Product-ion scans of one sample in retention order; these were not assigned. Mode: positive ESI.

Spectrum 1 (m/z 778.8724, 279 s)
over 30% | 387.940,389.938,391.937
10 to 30% | 390.941
up to 10% | 328.892,330.889,332.888,388.943,392.939

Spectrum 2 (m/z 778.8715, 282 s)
over 30% | 387.941,389.939,391.937
10 to 30% | 390.942
up to 10% | 328.893,330.891,332.888,388.944,392.939

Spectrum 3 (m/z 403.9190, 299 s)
over 30% | 201.077,227.056,279.995,281.994,401.920,403.918
10 to 30% | 244.083,293.975,295.974,323.001,324.999
up to 10% | 131.061,223.958,225.956

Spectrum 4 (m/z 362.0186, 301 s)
over 30% | 189.087,360.019,362.017
10 to 30% | 143.082,173.937
up to 10% | 138.066,153.066,171.077,171.939,190.090,328.023,360.066

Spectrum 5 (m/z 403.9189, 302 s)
over 30% | 201.077,227.056,279.995,281.993,401.919,403.917
10 to 30% | 244.083,278.987,295.974,323.001,324.999
up to 10% | 223.957,280.987,293.975

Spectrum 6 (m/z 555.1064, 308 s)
over 30% | 137.083,217.073,246.099,365.148,553.107,555.104
10 to 30% | 120.056,162.078,176.082,187.050,229.072,320.127,337.153,353.148

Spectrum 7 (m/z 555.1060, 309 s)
over 30% | 137.082,217.072,246.099,365.147,553.105,555.104
10 to 30% | 120.056,162.078,176.082,187.050,229.072,320.125,337.153,353.147

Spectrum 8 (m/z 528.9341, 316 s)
over 30% | 243.055
10 to 30% | 135.067,260.082,510.922,528.932
up to 10% | 134.059,201.033,207.055,244.057,261.066,278.092,508.924,512.919,526.935

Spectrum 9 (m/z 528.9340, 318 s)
over 30% | 243.055
10 to 30% | 135.066,244.057,260.082,510.923,526.934,528.933
up to 10% | 134.059,201.033,207.054,261.066,278.091,508.925,512.921

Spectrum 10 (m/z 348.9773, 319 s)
over 30% | 171.939,173.938
10 to 30% | 161.082,203.105,208.035,209.034,214.035,215.104,248.996,254.997
up to 10% | 134.071,200.966,247.998,253.998

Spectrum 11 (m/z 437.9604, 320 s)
over 30% | 112.051,292.875,403.920
10 to 30% | 110.072,126.067,138.066,213.956,245.091,294.873,324.008,326.007,405.927
up to 10% | 404.923,407.932

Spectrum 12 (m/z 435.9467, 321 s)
over 30% | 112.051,292.874,403.919
10 to 30% | 211.958,290.876,294.872,401.920,405.918
up to 10% | 113.054,138.066,213.956,321.994,323.996,435.945

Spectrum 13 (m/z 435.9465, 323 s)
over 30% | 112.051,292.874,403.918
10 to 30% | 290.877,294.872,401.920,405.918
up to 10% | 113.054,211.958,213.956,321.993,323.994,404.920,435.946

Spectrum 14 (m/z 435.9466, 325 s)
over 30% | 112.051,292.874,403.917
10 to 30% | 211.958,213.955,290.876,294.871,401.919,405.916
up to 10% | 136.051,321.993,323.993,404.921,435.947

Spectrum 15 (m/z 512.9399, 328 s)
over 30% | 165.113,233.070,245.070,262.097,510.939,512.937
10 to 30% | 123.092,135.066,166.117,203.048
up to 10% | 136.074,164.105,234.072,246.073

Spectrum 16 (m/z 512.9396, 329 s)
over 30% | 165.113,233.070,245.070,262.097,510.939,512.937
10 to 30% | 123.092,164.106,166.116,231.087
up to 10% | 135.067,203.048,234.073,246.073

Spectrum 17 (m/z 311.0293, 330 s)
over 30% | 96.056,122.071,138.066,171.939,173.937
10 to 30% | 80.050,97.059,110.072,139.098,176.087,293.003,295.001,311.027
up to 10% | 170.088

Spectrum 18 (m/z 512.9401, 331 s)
over 30% | 165.113,233.070,245.070,262.096,510.940,512.937
10 to 30% | 123.092,135.067,164.105,166.116,203.048,231.087,260.114
up to 10% | 246.073

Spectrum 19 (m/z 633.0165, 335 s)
over 30% | 137.082,246.098,365.147,631.016,633.013
10 to 30% | 120.056,162.077,217.072,320.125,324.008,326.007,337.152,443.058,445.056

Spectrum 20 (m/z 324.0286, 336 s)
over 30% | 149.082,243.111,322.029,324.027
10 to 30% | 105.045,133.040,136.050,171.939,224.965,226.964
up to 10% | 110.071,153.077,214.108,242.103

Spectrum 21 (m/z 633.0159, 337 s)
over 30% | 137.082,246.098,365.147,631.014,633.012
10 to 30% | 120.055,162.077,217.072,320.125,324.009,326.007,337.151,443.057,445.056

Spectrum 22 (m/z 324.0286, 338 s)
over 30% | 149.082,243.111,322.029,324.027
10 to 30% | 105.045,133.040,136.050,171.939,173.937,224.965,226.963
up to 10% | 110.071,151.097,242.103

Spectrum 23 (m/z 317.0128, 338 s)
over 30% | 120.056,122.071,171.939,173.937,183.077,222.032,223.031,251.847
10 to 30% | 137.082,146.065,162.077,188.965,249.850,253.845

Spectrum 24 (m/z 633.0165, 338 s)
over 30% | 137.082,246.098,365.146,631.015,633.013
10 to 30% | 120.056,162.077,217.072,320.125,324.009,326.007,337.152,443.057,445.055

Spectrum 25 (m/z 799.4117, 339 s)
over 30% | 799.408
up to 10% | 112.087,169.133,197.128,213.086,268.165,303.145,490.228,515.224,532.251

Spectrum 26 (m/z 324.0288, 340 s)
over 30% | 149.082,243.111,322.029,324.027
10 to 30% | 105.045,133.040,171.939,173.937,224.966,226.964
up to 10% | 110.072,151.098,214.109,242.104

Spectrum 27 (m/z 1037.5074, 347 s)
over 30% | 1037.502
up to 10% | 657.299

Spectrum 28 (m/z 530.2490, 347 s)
over 30% | 530.245
10 to 30% | 136.076,519.256
up to 10% | 70.066,519.756

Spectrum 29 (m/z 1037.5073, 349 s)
over 30% | 1037.503
up to 10% | 657.300,1009.507

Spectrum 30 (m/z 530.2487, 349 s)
over 30% | 530.245
10 to 30% | 136.075,519.256,519.756
up to 10% | 70.066

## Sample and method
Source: Axinella (sponge)
Study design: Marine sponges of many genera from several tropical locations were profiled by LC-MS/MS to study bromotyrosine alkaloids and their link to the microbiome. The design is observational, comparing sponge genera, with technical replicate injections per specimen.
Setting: Solomon Islands
Material: frozen sponge tissue
Extract: dichloromethane-methanol (1:1)
Method: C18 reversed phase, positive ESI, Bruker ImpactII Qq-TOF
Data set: Mass spec data for marine sponges of disparate phylogeny
